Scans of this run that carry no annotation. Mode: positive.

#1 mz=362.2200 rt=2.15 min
97.1033, 5
99.0063, 10
111.1092, 8
113.0979, 9
157.1481, 9
177.2011, 5
199.2042, 10
221.2218, 22
242.0492, 5
243.1731, 9
273.2328, 5
285.0700, 7
299.2624, 5
302.1718, 9
317.2756, 6
327.2127, 12
344.2062, 27
345.2078, 100

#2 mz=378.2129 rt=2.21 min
88.0991, 15
99.1351, 10
115.1305, 9
123.1300, 11
141.1275, 7
171.1297, 7
265.0873, 7
280.8764, 18
315.2061, 8
342.3981, 9
343.1675, 20
354.8157, 10
355.7219, 13
359.1873, 12
360.3531, 72
361.1588, 37
369.4434, 100
370.3292, 8

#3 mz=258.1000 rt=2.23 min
104.0806, 53
112.1045, 5
126.1168, 3
183.2255, 7
198.1415, 7
200.0974, 4
212.1139, 11
213.2605, 13
214.1248, 5
215.2468, 12
216.8856, 4
222.1447, 5
223.0565, 24
226.1395, 9
230.1406, 7
238.9609, 5
240.1585, 67
241.1403, 100

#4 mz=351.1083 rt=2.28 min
163.0886, 13
171.1914, 18
192.1710, 12
209.1587, 9
210.1235, 100
211.1086, 49
218.1702, 30
219.1851, 7
239.1546, 6
267.1733, 7
291.1568, 14
293.1312, 19
304.3504, 24
305.2916, 16
308.1689, 22
331.3049, 32
332.3501, 48
333.2683, 49

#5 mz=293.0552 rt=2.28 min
197.0411, 40
215.0761, 100
243.0127, 13
260.9745, 93
274.9953, 58

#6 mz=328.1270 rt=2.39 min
89.0815, 11
114.0447, 5
133.0744, 27
134.0898, 18
177.1634, 9
178.1614, 11
221.0266, 5
222.0654, 9
239.2553, 4
283.0783, 15
284.2151, 7
293.1590, 7
296.0511, 4
306.9393, 3
310.2386, 16
311.1384, 100

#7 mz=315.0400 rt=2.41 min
218.9868, 8
255.0941, 3
282.9656, 91
296.2406, 3
297.1444, 8
315.0394, 100

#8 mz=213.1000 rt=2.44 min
72.0369, 12
83.0344, 30
113.0329, 33
117.0017, 13
135.1240, 4
135.9759, 6
138.0571, 7
153.0816, 79
154.0959, 8
167.1419, 9
170.1768, 41
171.0607, 12
181.1651, 18
183.1536, 6
185.0819, 7
194.1639, 18
195.1121, 100
196.1336, 43

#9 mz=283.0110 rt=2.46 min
89.0465, 39
111.1009, 3
133.0592, 73
151.1184, 4
177.0560, 100
195.1395, 20
208.9215, 3
221.2230, 6
223.1029, 6
239.0367, 9
251.1447, 4
265.2107, 31

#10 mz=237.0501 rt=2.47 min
87.1077, 3
105.1297, 3
119.0417, 18
162.2035, 5
173.1260, 5
179.1789, 5
204.9821, 100
209.0139, 4
219.1342, 41
220.1835, 4

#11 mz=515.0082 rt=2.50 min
104.9922, 33
186.9955, 100
268.9988, 47

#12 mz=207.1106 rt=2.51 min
82.0695, 17
110.0758, 5
119.0217, 14
121.0990, 94
123.0257, 34
125.0429, 14
131.1289, 55
133.1126, 48
134.9983, 27
135.9840, 9
143.0434, 27
147.1681, 92
148.9633, 11
150.9925, 6
165.1407, 40
175.1923, 23
179.0880, 30
189.2175, 100

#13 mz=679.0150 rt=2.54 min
104.9921, 11
186.9955, 49
268.9987, 100

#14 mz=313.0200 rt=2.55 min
123.0864, 21
181.1068, 100
183.1428, 27
195.1886, 35
207.1421, 11
227.0125, 44
231.1461, 71
237.1633, 22
238.1621, 36
239.1848, 16
253.2135, 53
255.1517, 33
267.2362, 11
269.0920, 51
280.1142, 14
281.2166, 21
295.1719, 84
296.1831, 21

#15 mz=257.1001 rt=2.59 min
111.0764, 6
155.0583, 18
159.0593, 100
165.1806, 4
175.1883, 28
182.2220, 7
183.1643, 6
193.1306, 17
197.1536, 16
199.1257, 10
213.1263, 4
214.1896, 13
215.1670, 4
221.1870, 5
225.1483, 11
229.2562, 5
239.1561, 27
240.1684, 8

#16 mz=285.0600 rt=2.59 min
104.9922, 77
225.0362, 100

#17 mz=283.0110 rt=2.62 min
89.0678, 57
133.0311, 97
177.0863, 100
195.2083, 24
201.0631, 4
205.1652, 3
207.2375, 4
208.1111, 9
209.1272, 8
221.2083, 8
223.0692, 18
225.0052, 7
239.1324, 14
247.2051, 4
250.3150, 5
251.2955, 5
265.2495, 54
266.1643, 4

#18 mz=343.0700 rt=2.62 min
138.0403, 2
198.0733, 1
203.0450, 1
211.0734, 4
237.0502, 1
255.1206, 1
268.1523, 8
301.0219, 3
311.0427, 15
311.1572, 2
343.0679, 100

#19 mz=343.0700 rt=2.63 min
137.9933, 3
197.1041, 3
198.0778, 20
211.1365, 5
255.0963, 6
261.1624, 7
268.1464, 22
269.0858, 3
300.9872, 5
311.0482, 76
325.2700, 5
343.0733, 100

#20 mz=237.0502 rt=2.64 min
104.0714, 18
119.0315, 8
131.1272, 8
140.9392, 10
149.1379, 9
162.1000, 12
163.1009, 12
173.1732, 16
176.0811, 4
177.1230, 8
179.0393, 18
191.1795, 9
192.9951, 4
201.1170, 5
205.0617, 100
209.1278, 8
218.2617, 5
219.1891, 62

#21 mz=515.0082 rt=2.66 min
104.9922, 34
186.9956, 100
268.9989, 47

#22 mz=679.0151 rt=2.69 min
104.9921, 11
186.9955, 49
268.9988, 100

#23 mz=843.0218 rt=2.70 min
515.0146, 19
597.0009, 6
679.0150, 100
761.0363, 38

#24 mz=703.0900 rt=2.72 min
128.9537, 11
292.9604, 25
350.9825, 100
383.0087, 23

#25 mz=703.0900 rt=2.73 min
350.9423, 63
382.9619, 100
538.9135, 33
620.8852, 49

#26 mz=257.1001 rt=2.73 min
155.0419, 9
159.0947, 100
175.0931, 18
188.9868, 4
197.1776, 5
225.1172, 9
229.1936, 3
239.1575, 12
240.1095, 6

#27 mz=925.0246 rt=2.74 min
514.9090, 3
596.9443, 12
678.9921, 7
759.7264, 4
760.9705, 100
842.9637, 83

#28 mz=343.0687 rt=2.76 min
138.0405, 2
161.0364, 1
203.0449, 3
211.0733, 6
255.1211, 1
261.0720, 1
268.1522, 7
301.0223, 1
311.0426, 19
311.1564, 1
343.0686, 100

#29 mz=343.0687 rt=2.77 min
138.0586, 6
183.0499, 4
198.1241, 24
211.1680, 9
255.1746, 14
261.0833, 13
268.1429, 17
283.1370, 7
311.0242, 100
325.2567, 5
326.1180, 3

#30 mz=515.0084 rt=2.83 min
104.9922, 31
128.9539, 5
186.9957, 100
268.9988, 46

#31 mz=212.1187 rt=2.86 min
94.0616, 19
119.0905, 52
122.0836, 9
127.0662, 10
135.0139, 9
147.1477, 9
152.0701, 23
153.0991, 10
154.1707, 11
163.1050, 11
165.1111, 26
166.1120, 9
180.1721, 30
181.1151, 11
192.1022, 18
193.1398, 99
194.1172, 100
195.1809, 51

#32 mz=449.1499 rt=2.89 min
260.9928, 9
337.0243, 57
393.0869, 100
449.1480, 16

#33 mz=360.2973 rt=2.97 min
269.0491, 3
270.2202, 100
328.2699, 15
342.1705, 5
343.1362, 15

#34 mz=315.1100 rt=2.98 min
121.0649, 21
130.0323, 13
144.1509, 10
165.0910, 12
187.1118, 100
217.1245, 12
226.0786, 10
226.1799, 15
229.1216, 10
235.1394, 9
240.2552, 10
255.1506, 18
255.1740, 12
269.1901, 36
283.0115, 14
283.1085, 20
287.1997, 14
297.1854, 45

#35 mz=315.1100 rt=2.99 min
102.1147, 34
123.1580, 19
176.1968, 10
187.1010, 62
216.1076, 35
217.1633, 9
227.1613, 14
245.1982, 13
255.0190, 26
257.1096, 11
260.1866, 9
269.2060, 39
273.2054, 20
279.1180, 8
283.1762, 27
287.1681, 9
297.1989, 100
298.1813, 13

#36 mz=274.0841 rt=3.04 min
133.0665, 5
239.0485, 18
256.2294, 14
257.0928, 100

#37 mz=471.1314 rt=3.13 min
209.1374, 12
283.1237, 8
297.2651, 8
299.2977, 7
325.2873, 7
341.1556, 16
359.2672, 13
365.1948, 7
381.3696, 8
383.2531, 10
389.1900, 7
411.0009, 25
412.3760, 7
413.2773, 18
427.0485, 10
439.3953, 9
453.3310, 100
454.3789, 30

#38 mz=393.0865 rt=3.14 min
317.0689, 7
332.9599, 4
336.9885, 100
375.2052, 12

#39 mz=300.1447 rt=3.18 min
114.0721, 3
132.1343, 7
172.0737, 16
212.2030, 3
225.2005, 3
239.2515, 4
240.1749, 4
241.1694, 5
255.1252, 5
257.2410, 4
258.2506, 5
265.1792, 4
268.2431, 9
269.1544, 3
272.1525, 7
282.1949, 38
283.2235, 51
300.1481, 100

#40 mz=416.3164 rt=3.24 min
119.0217, 12
191.1831, 7
225.0155, 5
269.3103, 5
330.8896, 9
339.3336, 12
353.2189, 7
355.2084, 6
356.1683, 9
357.1109, 14
358.1101, 17
359.0716, 7
371.2438, 7
373.2108, 7
381.1593, 23
384.3553, 10
398.2390, 30
399.2019, 100

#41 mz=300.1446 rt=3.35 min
86.0668, 15
212.2576, 8
226.2043, 8
240.2533, 8
241.0931, 7
254.2059, 10
255.2447, 7
256.1376, 6
258.1443, 7
264.1840, 8
265.2921, 10
268.2076, 11
269.1862, 28
271.1830, 6
281.2074, 8
282.1696, 76
283.1306, 100
283.7355, 7

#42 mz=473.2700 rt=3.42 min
327.2419, 9
329.2578, 9
341.2205, 15
353.2475, 16
385.1920, 14
388.9907, 9
399.2592, 10
409.2886, 36
413.0835, 49
414.3188, 10
415.2238, 22
417.2627, 10
437.3231, 14
438.3275, 10
441.1129, 9
455.1170, 82
456.1961, 25
467.4274, 100

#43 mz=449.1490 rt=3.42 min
260.9923, 23
269.1299, 4
337.0242, 66
393.0862, 100

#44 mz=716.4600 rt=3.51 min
158.1451, 9
500.4269, 8
522.2977, 29
540.3436, 27
558.3267, 100
656.1588, 5
657.2267, 4
658.4929, 13
681.2764, 3
698.4120, 18
699.2977, 7
707.6003, 4

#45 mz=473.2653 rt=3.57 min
283.1249, 11
353.2024, 15
385.1011, 15
399.0349, 14
409.2527, 38
410.3211, 17
413.0564, 89
414.2095, 14
415.1790, 35
417.1523, 15
425.3555, 32
427.2753, 20
429.1202, 12
437.0919, 18
441.1731, 12
455.1786, 94
456.3369, 27
467.4215, 100

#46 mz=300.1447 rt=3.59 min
153.1627, 5
160.1387, 11
163.1802, 6
195.0353, 5
237.2289, 12
242.0586, 6
254.2710, 9
255.2983, 8
257.2491, 16
258.1949, 11
264.2512, 8
265.2178, 8
268.1597, 15
271.3189, 6
272.2837, 12
281.2524, 9
282.2093, 75
283.1721, 100

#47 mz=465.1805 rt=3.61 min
331.1492, 4
387.1957, 63
409.1289, 46
433.1622, 100

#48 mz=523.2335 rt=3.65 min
223.1900, 5
239.2997, 6
349.2558, 6
355.1289, 5
393.3297, 5
435.3136, 6
447.4305, 4
463.2584, 46
465.1212, 100
467.1732, 6
478.9052, 5
487.2790, 6
491.2953, 5
493.2113, 4
504.3409, 5
505.3980, 32
506.3236, 10
523.2406, 94

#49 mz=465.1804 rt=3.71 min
331.1273, 4
387.1912, 63
409.1105, 33
433.1809, 100

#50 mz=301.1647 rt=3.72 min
127.1022, 7
191.1346, 4
209.2390, 5
213.1182, 4
227.2493, 8
231.1253, 8
239.2491, 5
241.2493, 9
243.1606, 17
245.0519, 13
255.2423, 22
257.2338, 8
259.1832, 45
265.1797, 11
269.2456, 5
273.3224, 18
283.1606, 100
283.9779, 8

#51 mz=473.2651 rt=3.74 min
255.1496, 7
343.3799, 9
360.2335, 12
373.3458, 9
374.9564, 7
385.2065, 7
409.1062, 25
413.0821, 28
415.2755, 12
417.2366, 12
425.3541, 61
427.3513, 12
437.2384, 9
454.4085, 13
455.2705, 38
456.3526, 11
464.5017, 8
467.3330, 100

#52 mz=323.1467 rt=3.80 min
123.0384, 7
177.1701, 4
179.0332, 6
182.0773, 6
195.1478, 5
209.1485, 8
223.1528, 6
235.0138, 8
245.1869, 4
251.0136, 6
263.1375, 17
265.1489, 9
277.1987, 14
287.1869, 19
295.2245, 4
304.3376, 12
305.1606, 100
306.1128, 6

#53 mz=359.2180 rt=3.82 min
121.0649, 3
123.0414, 2
165.0916, 2
197.0782, 3
235.8996, 1
299.2011, 2
316.2288, 2
341.2057, 3
354.1160, 2
359.2189, 100

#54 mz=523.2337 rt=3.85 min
123.9158, 58
168.1486, 63
210.9160, 68
253.8114, 73
307.2114, 58
404.2861, 69
465.1807, 100

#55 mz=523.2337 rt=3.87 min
283.1220, 5
321.3728, 4
350.9938, 4
403.1894, 5
409.2885, 4
419.3103, 6
421.4683, 4
435.2038, 4
443.6545, 6
447.2240, 3
463.2442, 23
465.2420, 100
466.2598, 5
491.4052, 4
504.6679, 8
505.2862, 15
506.2898, 13
515.0402, 8

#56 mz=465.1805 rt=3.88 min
331.1228, 4
377.1016, 3
387.1891, 63
409.1307, 36
433.1237, 100

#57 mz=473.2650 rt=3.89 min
409.0748, 6
410.3936, 3
413.0995, 19
414.0918, 4
415.2267, 4
419.9235, 4
425.4087, 33
455.3019, 14
456.2863, 5
467.3721, 100
468.2664, 4

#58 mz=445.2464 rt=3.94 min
153.1012, 4
213.1001, 4
313.2231, 4
347.1179, 4
357.1533, 3
369.1427, 3
385.0989, 14
387.1477, 11
388.9938, 3
409.2640, 4
427.1854, 72
428.2880, 100
429.0971, 38
436.6527, 6

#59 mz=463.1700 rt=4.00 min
275.0086, 14
351.0399, 18
407.1027, 89
463.1710, 100

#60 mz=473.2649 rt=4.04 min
315.3626, 4
360.2732, 5
373.2193, 3
374.8911, 4
409.2085, 5
413.0371, 6
415.2078, 8
425.5208, 40
427.7099, 8
428.8635, 3
446.2982, 4
454.4408, 4
455.2220, 7
461.6837, 9
467.3693, 100
468.3047, 4

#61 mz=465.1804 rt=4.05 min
331.1634, 4
387.1972, 66
409.1426, 42
433.1564, 100

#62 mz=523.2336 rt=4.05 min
462.9848, 17
465.1686, 100
479.3416, 4
480.1692, 4
481.0667, 3
493.1798, 5
505.1980, 13
506.1152, 11
514.7285, 5

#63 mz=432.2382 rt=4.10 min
147.0064, 4
319.2413, 11
321.0659, 31
323.0742, 3
347.1929, 6
355.2570, 6
377.1364, 69
387.1631, 58
396.3058, 28
397.1902, 6
414.2933, 31
415.2378, 100

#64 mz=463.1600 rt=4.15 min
275.0086, 14
351.0399, 20
407.1027, 100
463.1661, 32

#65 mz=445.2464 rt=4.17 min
333.1445, 4
385.3854, 6
387.1329, 3
408.9569, 3
427.2402, 45
428.3041, 100
429.1721, 11

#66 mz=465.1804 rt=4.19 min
331.1054, 4
387.1655, 67
409.1153, 46
433.1227, 100

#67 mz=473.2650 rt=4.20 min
353.1165, 7
375.3114, 6
401.1673, 6
410.0041, 7
413.2221, 17
415.4048, 6
425.5125, 51
427.3156, 7
431.8491, 6
438.3949, 7
455.2292, 21
456.3617, 8
458.8839, 4
462.1047, 6
464.8299, 7
466.3868, 5
467.4276, 100
473.2615, 38

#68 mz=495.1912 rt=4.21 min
369.1303, 14
439.0627, 100
439.7422, 3

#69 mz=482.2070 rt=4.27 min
425.1620, 4
440.1341, 11
464.3686, 18
465.1719, 100

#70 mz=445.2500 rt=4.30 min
142.9770, 10
301.1475, 12
339.3107, 11
347.3138, 15
357.0805, 12
363.0384, 15
364.1598, 21
385.2146, 47
387.2928, 41
389.4037, 17
399.2917, 17
404.3628, 14
410.3620, 13
413.2339, 17
417.3477, 29
427.1844, 100
429.2400, 97
438.9748, 11

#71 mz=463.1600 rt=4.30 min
275.0085, 10
351.0399, 18
407.1025, 100
463.1655, 29

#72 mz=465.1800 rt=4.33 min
331.1179, 4
387.1880, 66
408.1997, 3
409.1101, 42
433.1492, 100

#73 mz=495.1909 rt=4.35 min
369.1995, 13
439.1351, 100

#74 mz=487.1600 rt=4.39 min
434.2239, 17
439.9366, 100
469.3535, 24
482.0455, 38

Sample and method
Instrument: LTQ Velos ETD
Method: LC-MS/MS lipidomics, positive mode
Run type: pooled QC
Title: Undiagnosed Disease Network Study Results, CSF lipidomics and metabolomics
